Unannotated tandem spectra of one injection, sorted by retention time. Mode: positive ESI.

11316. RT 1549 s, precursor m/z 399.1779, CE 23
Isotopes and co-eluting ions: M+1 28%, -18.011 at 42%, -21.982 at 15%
Top, above 70% of base peak: 399.178 | Low, below 10%: 99.017,89.073,57.935

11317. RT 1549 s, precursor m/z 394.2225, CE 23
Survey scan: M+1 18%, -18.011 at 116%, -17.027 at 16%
Top, above 70% of base peak: 202.066 | High, 30-70%: 265.761,217.517,210.687,163.614,123.584,119.589,104.265,103.262,70.864,56.723,54.217,53.443,52.206,50.230,50.085

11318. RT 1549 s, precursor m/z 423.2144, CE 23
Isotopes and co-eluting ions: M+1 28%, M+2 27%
Top, above 70% of base peak: 423.214 | Low, below 10%: 362.726,270.849,208.976,207.773,190.797,64.931,51.972

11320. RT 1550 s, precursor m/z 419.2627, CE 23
Top, above 70% of base peak: 383.092,153.031,147.855,51.967

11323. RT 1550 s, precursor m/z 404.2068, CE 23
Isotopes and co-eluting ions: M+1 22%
Top, above 70% of base peak: 337.089,228.964 | High, 30-70%: 328.345,271.927,260.131,251.002,197.090,189.038,98.092

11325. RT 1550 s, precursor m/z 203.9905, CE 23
Top, above 70% of base peak: 203.990 | Mid, 10-30%: 130.120,66.907

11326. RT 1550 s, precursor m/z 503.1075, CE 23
Top, above 70% of base peak: 415.038,299.062 | High, 30-70%: 359.029,322.966,281.050,149.045,100.912 | Mid, 10-30%: 388.441,197.858,167.056,135.037

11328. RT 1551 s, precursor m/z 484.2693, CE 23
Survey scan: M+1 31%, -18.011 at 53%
Top, above 70% of base peak: 484.275 | Mid, 10-30%: 401.159,400.689,350.674,228.972,177.819,161.913

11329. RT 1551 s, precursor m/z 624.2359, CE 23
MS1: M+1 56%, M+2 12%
Top, above 70% of base peak: 258.186,202.089,124.912,83.042 | High, 30-70%: 156.931,99.000

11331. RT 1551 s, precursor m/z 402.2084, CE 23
Top, above 70% of base peak: 225.111,200.903,189.789,123.111,86.089,71.073,54.926

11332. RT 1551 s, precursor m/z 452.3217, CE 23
Top, above 70% of base peak: 436.808,418.451,382.040,229.393,197.536,190.498,152.563,87.129,82.578,70.757,66.786,64.291,63.384

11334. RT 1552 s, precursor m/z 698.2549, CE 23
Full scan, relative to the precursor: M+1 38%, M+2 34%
Top, above 70% of base peak: 630.388,606.397,369.121,221.085,208.064 | High, 30-70%: 571.704,285.190,106.105,84.943

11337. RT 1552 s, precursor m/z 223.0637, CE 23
Top, above 70% of base peak: 223.064 | Mid, 10-30%: 207.032,67.081,66.912,62.937

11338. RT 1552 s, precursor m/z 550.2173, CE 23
Top, above 70% of base peak: 284.310,272.306,216.105,110.135

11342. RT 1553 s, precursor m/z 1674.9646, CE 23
Top, above 70% of base peak: 202.089 | High, 30-70%: 1505.962,743.160,417.601,402.256,261.827,218.438,212.778,196.078

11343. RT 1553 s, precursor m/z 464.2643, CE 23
Top, above 70% of base peak: 368.791,334.272,100.991,89.896,74.044,73.939,63.961

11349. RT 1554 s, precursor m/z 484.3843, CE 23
Top, above 70% of base peak: 228.969 | High, 30-70%: 203.085 | Mid, 10-30%: 461.824,145.020,63.968

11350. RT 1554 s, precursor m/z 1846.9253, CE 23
Top, above 70% of base peak: 1191.368,1177.456,661.588,449.746,446.347,426.533,267.988

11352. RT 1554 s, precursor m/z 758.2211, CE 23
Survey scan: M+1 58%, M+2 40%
Top, above 70% of base peak: 299.062 | High, 30-70%: 503.108,429.089,415.036,359.029,355.070,281.051,202.078 | Mid, 10-30%: 341.019,239.095,225.043,221.085,167.056,149.045 | Low, below 10%: 758.228,552.038,295.104,228.967,207.972,188.122,88.978,84.970

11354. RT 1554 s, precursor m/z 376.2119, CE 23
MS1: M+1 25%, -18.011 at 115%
Top, above 70% of base peak: 202.078 | Mid, 10-30%: 337.240,88.979,65.028,59.929,50.931

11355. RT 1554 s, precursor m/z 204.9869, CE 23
Top, above 70% of base peak: 204.987 | High, 30-70%: 202.078 | Mid, 10-30%: 203.082,187.113,152.927,124.099,109.110,91.870,88.978

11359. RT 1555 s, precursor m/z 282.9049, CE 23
Top, above 70% of base peak: 202.078 | Mid, 10-30%: 228.971,203.086,111.933,88.978,68.924,56.994,55.900

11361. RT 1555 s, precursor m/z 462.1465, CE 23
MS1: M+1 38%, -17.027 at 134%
Top, above 70% of base peak: 202.078 | Mid, 10-30%: 408.261,203.083,176.876,143.140,95.129,64.906

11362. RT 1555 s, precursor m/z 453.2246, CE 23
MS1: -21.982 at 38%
Top, above 70% of base peak: 453.224,202.078 | Mid, 10-30%: 203.082,202.068,141.174,87.982,52.943

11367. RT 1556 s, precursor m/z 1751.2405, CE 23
Top, above 70% of base peak: 202.078 | Mid, 10-30%: 1280.055,1039.727,840.239,394.318,287.368,221.559,184.447

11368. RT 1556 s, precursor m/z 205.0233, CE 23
Top, above 70% of base peak: 205.023 | High, 30-70%: 202.078 | Mid, 10-30%: 88.978 | Low, below 10%: 165.996,63.032

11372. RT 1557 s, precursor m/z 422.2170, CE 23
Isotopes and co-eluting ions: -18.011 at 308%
Top, above 70% of base peak: 228.963 | High, 30-70%: 228.977,202.090 | Mid, 10-30%: 341.221,192.113,127.144

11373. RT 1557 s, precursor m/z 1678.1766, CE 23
Top, above 70% of base peak: 1533.487,228.970 | High, 30-70%: 1073.982,926.519,610.056,512.456,473.030

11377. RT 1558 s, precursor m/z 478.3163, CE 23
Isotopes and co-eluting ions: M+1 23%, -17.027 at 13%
Top, above 70% of base peak: 352.687,292.854,135.883,105.974,88.978

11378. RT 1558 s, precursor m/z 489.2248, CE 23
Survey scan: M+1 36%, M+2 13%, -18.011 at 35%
Top, above 70% of base peak: 489.225 | Low, below 10%: 106.017,77.915,70.824,67.431

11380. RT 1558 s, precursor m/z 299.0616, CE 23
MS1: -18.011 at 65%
Top, above 70% of base peak: 267.851,237.741,225.128,124.107,68.970

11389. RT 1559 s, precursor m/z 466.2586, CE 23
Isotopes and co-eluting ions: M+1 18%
Top, above 70% of base peak: 202.089,73.057 | High, 30-70%: 157.982,130.836

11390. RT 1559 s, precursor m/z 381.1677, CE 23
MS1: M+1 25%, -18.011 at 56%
Top, above 70% of base peak: 381.167 | Mid, 10-30%: 228.966 | Low, below 10%: 352.311,214.830,152.920,133.845,73.908

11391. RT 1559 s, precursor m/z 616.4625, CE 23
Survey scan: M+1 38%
Top, above 70% of base peak: 228.971 | High, 30-70%: 441.351,364.358,309.713,214.012,153.126,130.022

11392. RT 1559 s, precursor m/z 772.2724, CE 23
Top, above 70% of base peak: 202.089 | High, 30-70%: 281.286,136.836,109.094,80.918

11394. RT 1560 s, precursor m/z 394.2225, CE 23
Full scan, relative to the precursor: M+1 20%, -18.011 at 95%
Top, above 70% of base peak: 253.829,189.020,174.978,112.088

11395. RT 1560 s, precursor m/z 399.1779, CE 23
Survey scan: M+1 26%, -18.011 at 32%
Top, above 70% of base peak: 399.178 | Low, below 10%: 321.088,141.510,122.691,86.646,58.954,55.163

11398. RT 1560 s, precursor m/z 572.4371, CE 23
Top, above 70% of base peak: 202.090 | High, 30-70%: 535.943,516.015,388.980,387.043,175.196,131.925,66.977

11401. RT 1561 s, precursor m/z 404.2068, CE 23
Top, above 70% of base peak: 100.094,100.071,88.978,51.953

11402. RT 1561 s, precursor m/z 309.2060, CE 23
Top, above 70% of base peak: 302.913,255.586,137.141,136.304,90.772,83.058,56.695,56.558,54.277,50.226

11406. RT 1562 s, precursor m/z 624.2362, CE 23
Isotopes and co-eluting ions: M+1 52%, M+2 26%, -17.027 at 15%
Top, above 70% of base peak: 347.405,224.043,204.167,203.953,180.133,176.822

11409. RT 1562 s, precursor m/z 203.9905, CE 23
Top, above 70% of base peak: 203.991 | Mid, 10-30%: 140.113,107.900,87.982

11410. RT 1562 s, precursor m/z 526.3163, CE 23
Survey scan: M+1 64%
Top, above 70% of base peak: 335.789,231.932,183.482,170.593,152.231,126.655,123.684,99.846,88.978,80.704,70.621,58.544,56.104

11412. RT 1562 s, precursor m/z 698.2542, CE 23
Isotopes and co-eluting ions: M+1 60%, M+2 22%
Top, above 70% of base peak: 548.116,369.122,128.097,80.948 | High, 30-70%: 411.769,302.951,247.296,135.051

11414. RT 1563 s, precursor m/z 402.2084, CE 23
Top, above 70% of base peak: 212.279,194.350,178.078,94.794,71.206,52.703

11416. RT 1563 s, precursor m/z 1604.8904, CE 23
Top, above 70% of base peak: 438.504,409.667,234.901,228.851,209.429,199.580 | High, 30-70%: 165.891

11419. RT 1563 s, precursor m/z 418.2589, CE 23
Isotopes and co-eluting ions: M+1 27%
Top, above 70% of base peak: 278.936,202.089,124.076,88.978,81.095 | High, 30-70%: 404.284,314.193,299.761,270.994,189.076,141.010

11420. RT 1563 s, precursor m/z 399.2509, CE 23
Top, above 70% of base peak: 202.090 | High, 30-70%: 377.055

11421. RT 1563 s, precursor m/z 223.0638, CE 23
Top, above 70% of base peak: 223.063 | Mid, 10-30%: 193.216,165.105,147.096,83.878

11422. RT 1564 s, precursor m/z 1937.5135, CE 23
Top, above 70% of base peak: 1703.836,703.402,667.624 | High, 30-70%: 752.403,514.685,389.091,219.659

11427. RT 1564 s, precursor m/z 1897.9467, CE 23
Top, above 70% of base peak: 228.964 | High, 30-70%: 202.089 | Mid, 10-30%: 1452.386,935.926,175.863

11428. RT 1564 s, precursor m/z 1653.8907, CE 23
Top, above 70% of base peak: 1269.605,709.252,618.329,251.620,249.961 | High, 30-70%: 312.411,233.708,192.296

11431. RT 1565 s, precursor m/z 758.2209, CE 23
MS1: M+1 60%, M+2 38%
Top, above 70% of base peak: 299.062 | High, 30-70%: 503.107,429.088,415.036,359.029,355.070,281.050 | Mid, 10-30%: 341.019,239.096,221.085 | Low, below 10%: 544.278,533.567,295.103,268.832,241.954,225.043,219.270,197.948,167.056,149.045,80.948

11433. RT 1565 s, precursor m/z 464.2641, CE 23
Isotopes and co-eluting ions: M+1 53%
Top, above 70% of base peak: 228.963 | Mid, 10-30%: 353.085,319.031,275.312,163.948,161.171,99.918,88.978

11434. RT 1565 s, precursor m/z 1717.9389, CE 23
Top, above 70% of base peak: 1672.089,915.724,606.180,560.408

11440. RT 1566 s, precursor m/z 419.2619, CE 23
Top, above 70% of base peak: 251.062,137.506,133.178,94.067,63.823,57.123,56.597,53.232

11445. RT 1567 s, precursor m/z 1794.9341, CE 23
Top, above 70% of base peak: 1682.709,1414.125,992.713,727.608,702.620,569.746,311.311,267.565

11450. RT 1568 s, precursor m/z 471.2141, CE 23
Top, above 70% of base peak: 471.214 | Mid, 10-30%: 339.655,228.966,63.022,51.957

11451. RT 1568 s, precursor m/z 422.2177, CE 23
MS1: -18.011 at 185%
Top, above 70% of base peak: 228.974,228.960 | High, 30-70%: 294.303,274.696,263.893,177.212,94.046

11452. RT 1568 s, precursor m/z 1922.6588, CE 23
Top, above 70% of base peak: 1065.347,888.838,524.017,273.768

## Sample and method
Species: Homo sapiens
Instrument: Thermo Orbitrap Exploris 240
Study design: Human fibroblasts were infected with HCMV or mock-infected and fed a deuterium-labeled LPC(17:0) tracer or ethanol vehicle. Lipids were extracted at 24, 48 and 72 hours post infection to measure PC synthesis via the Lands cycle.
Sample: material: cultured fibroblast cells; treatment: HCMV infection (TB40/E-GFP); time: 48 hours post infection; strain: HFF-hTERT fibroblasts
Title: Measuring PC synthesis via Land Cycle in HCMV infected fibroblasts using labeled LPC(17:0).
